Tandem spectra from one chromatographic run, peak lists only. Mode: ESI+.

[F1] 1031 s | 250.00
Product m/z           I
-----------------------
    149.023         100
     57.070          43
     65.039          43
     95.090          41
     91.059          39
     81.077          36
    113.034          32
     55.054          32
    244.092          30
    109.101          28
     69.992          27
     69.070          27
     67.054          26
    106.087          26
     88.082          24
     71.085          24
     79.059          23
    115.054          20
    200.066          20
     83.093          19
    121.101          19
    123.117          18
    107.087          17
    182.056          16
    128.062          15
    135.117          15
     85.108          14
     93.074          14
     97.104          14
    105.071          13
     53.039          12
     95.053          12
     70.065          12
     70.029          11
    141.070          10
     71.049          10

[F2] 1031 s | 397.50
Product m/z           I
-----------------------
     59.061         100
     89.066          32
    318.300          30
     57.070          25
    133.086          22
     91.059          19
    362.326          18
     55.054          17
     81.077          15
     67.054          15
     79.059          14
    256.263          14
     69.070          13
     71.086          13
     95.090          12
    109.101          10
    107.050           9
    105.071           9
     85.108           8
    371.162           8
    102.094           8
    177.112           7
     83.093           7
     93.074           7
    123.117           7
    195.123           6
    121.101           6
    114.091           6
    319.303           6
    181.086           6
    107.087           6
     95.053           5
    119.085           5
    149.060           5
     97.104           5
    239.149           5

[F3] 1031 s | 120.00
Product m/z           I
-----------------------
     65.039         100
     59.049          66
    107.050          48
     91.059          48
     79.059          44
     55.054          43
     58.065          42
     67.054          38
    100.079          37
     95.053          37
     53.039          30
    105.046          29
     59.073          29
     81.077          27
    118.086          27
     98.987          25
     60.045          24
     69.070          23
     50.015          20
     53.002          20
     93.038          19
    105.071          19
     51.023          17
    111.044          17
     58.029          17
     93.074          15
     62.929          14
     55.018          12
     95.090          11
     59.061          10
     69.034           9
    103.057           8
     77.041           7
     71.049           7
     63.023           7
     64.927           6

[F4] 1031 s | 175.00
Product m/z           I
-----------------------
    149.023         100
     65.039          67
    163.039          61
    121.028          54
     63.023          36
    135.044          32
    121.039          30
    133.028          25
     95.053          21
     83.093          19
     79.059          18
     51.023          17
     55.054          17
     91.059          16
     53.039          15
     81.077          14
     93.038          13
    105.046          13
    107.050          12
    111.044          12
     95.090          12
     67.054          11
    105.071          11
    107.087          10
    138.993          10
     93.074          10
    115.054           9
    150.027           9
     53.002           9
    119.085           8
    105.035           8
    100.115           8
     69.070           8
     50.015           7
     57.070           7
     62.929           7

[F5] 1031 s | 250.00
Product m/z           I
-----------------------
    149.023         100
     57.070          42
     95.090          36
     91.059          35
     65.039          35
    113.034          35
     81.077          33
    244.092          32
     55.054          30
    109.101          28
     69.992          27
     69.070          26
     67.054          26
    200.066          24
     79.059          23
     71.086          21
    106.087          20
     83.093          19
     88.082          19
    182.056          18
    121.101          17
    123.117          17
    115.054          16
     93.074          15
    107.087          14
    128.062          14
     85.108          14
     70.029          13
    105.071          13
    135.117          13
     53.039          12
     95.053          12
     71.049          11
     97.104          11
    133.101          11
    119.085          10

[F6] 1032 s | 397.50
Product m/z           I
-----------------------
     59.061         100
     89.066          33
    318.300          30
    133.086          24
     57.070          23
     91.059          18
     81.077          16
    362.326          16
     55.055          15
     79.059          15
     67.054          14
     71.086          13
     95.090          12
     69.070          12
    256.263          12
    371.162          11
    109.101          10
    105.071           9
     85.108           8
     93.074           8
    107.050           8
    177.112           8
    123.117           7
     83.093           7
    102.094           7
    107.087           6
    319.303           6
    195.123           6
    121.101           6
    119.085           6
    239.149           6
    114.091           6
     95.053           5
    327.078           5
     97.104           5
    149.023           5

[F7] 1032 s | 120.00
Product m/z           I
-----------------------
     65.039         100
     59.049          78
     91.059          50
     55.054          47
     58.065          45
     79.059          42
    100.079          36
    107.050          36
     67.054          35
     95.053          34
     59.073          32
     60.045          27
     53.039          27
    105.046          25
     81.077          25
    118.086          24
     98.987          24
     69.070          23
     53.002          19
     93.038          19
     50.015          18
    105.071          18
     58.029          17
     51.023          16
    111.044          15
     55.018          13
     93.074          13
     62.929          12
     95.090          10
     69.034          10
     56.050           8
     71.049           7
     63.023           7
     77.041           6
     64.927           6
    103.056           6

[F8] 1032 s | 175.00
Product m/z           I
-----------------------
    149.023         100
     65.039          68
    163.039          65
    121.028          57
     63.023          36
    135.044          32
    121.039          31
    133.028          25
     95.053          22
     83.093          20
     55.054          19
     91.059          19
     79.059          17
     51.023          16
     53.039          16
    105.046          15
     81.077          14
     93.074          12
    111.044          12
     95.090          12
     93.038          12
    138.993          12
    105.071          11
     67.054          11
    107.087          11
     62.929          10
     53.002          10
    115.054          10
    150.027           9
     50.015           9
    107.050           9
     69.070           9
    119.085           8
    100.115           8
    105.035           8
    131.085           8

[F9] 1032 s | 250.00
Product m/z           I
-----------------------
    149.023         100
    113.034          43
     57.070          40
    244.092          37
     65.039          35
     91.059          34
     69.992          34
     95.090          33
     81.077          33
     55.054          32
     69.070          27
    109.101          27
     67.054          26
    200.066          25
     79.059          24
     71.086          22
    182.056          21
     83.093          20
    115.054          19
     88.082          18
    106.087          18
    123.117          16
    121.101          16
    107.087          15
    128.062          15
     95.053          14
    135.117          14
     93.074          14
    105.071          14
     70.029          14
     53.039          13
     85.108          13
     97.104          11
     71.049          11
    133.101          11
    119.085          11

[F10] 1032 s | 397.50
Product m/z           I
-----------------------
     59.061         100
     89.066          32
     57.070          23
    133.086          23
    318.300          21
     91.059          20
     55.054          16
     81.077          16
     67.054          15
     79.059          14
    371.162          14
     95.090          13
     69.070          13
     71.086          12
    362.326          11
    109.101          11
    105.071          10
    256.263          10
     85.108           8
     93.074           8
    177.112           7
     83.093           7
    114.091           7
    107.050           7
    123.117           6
    107.087           6
    195.123           6
    121.101           6
    102.094           6
     95.053           6
    119.085           6
    149.023           5
     97.104           5
     65.039           5
    327.078           5
    239.149           5

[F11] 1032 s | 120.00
Product m/z           I
-----------------------
     65.039         100
     59.049          70
     91.059          49
     55.054          49
     79.059          44
    100.079          43
     67.054          43
     58.065          42
     95.053          33
     59.073          32
     81.077          29
    107.050          28
    118.086          28
     98.987          27
     53.039          25
    105.046          24
     58.029          21
     69.070          21
     60.045          20
    105.071          20
     53.002          18
    111.044          17
     93.038          17
     50.015          17
     51.023          16
     62.929          16
     93.074          15
     69.034          12
     95.090          12
     59.061          11
     55.018          11
     64.927           9
    112.099           9
    103.056           8
    115.054           8
     96.049           7

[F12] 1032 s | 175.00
Product m/z           I
-----------------------
    149.023         100
     65.039          72
    163.039          64
    121.028          56
     63.023          39
    135.044          34
    121.039          33
    133.028          24
     95.053          23
     83.093          22
     55.054          21
     51.023          20
     91.059          19
     79.059          18
     81.077          16
    105.046          15
     53.039          15
    105.071          13
     93.038          13
     95.090          13
     93.074          13
     67.054          12
    138.993          12
    111.044          12
     62.929          12
    107.087          11
     53.002          10
     50.015          10
    115.054           9
     69.070           9
    107.050           9
    131.085           9
    150.027           9
    119.085           9
    100.115           8
    105.035           8

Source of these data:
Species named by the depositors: Air samples (PM2.5)
Instrument: Q Exactive HF-X
Study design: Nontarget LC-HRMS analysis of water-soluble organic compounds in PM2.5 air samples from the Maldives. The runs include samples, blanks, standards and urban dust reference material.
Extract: water (water-soluble organic compounds)
Material: PM2.5 air particulate
Data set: MCOH LC-Orbitrap HRMS ESI+ WSOC Dataset
Keywords: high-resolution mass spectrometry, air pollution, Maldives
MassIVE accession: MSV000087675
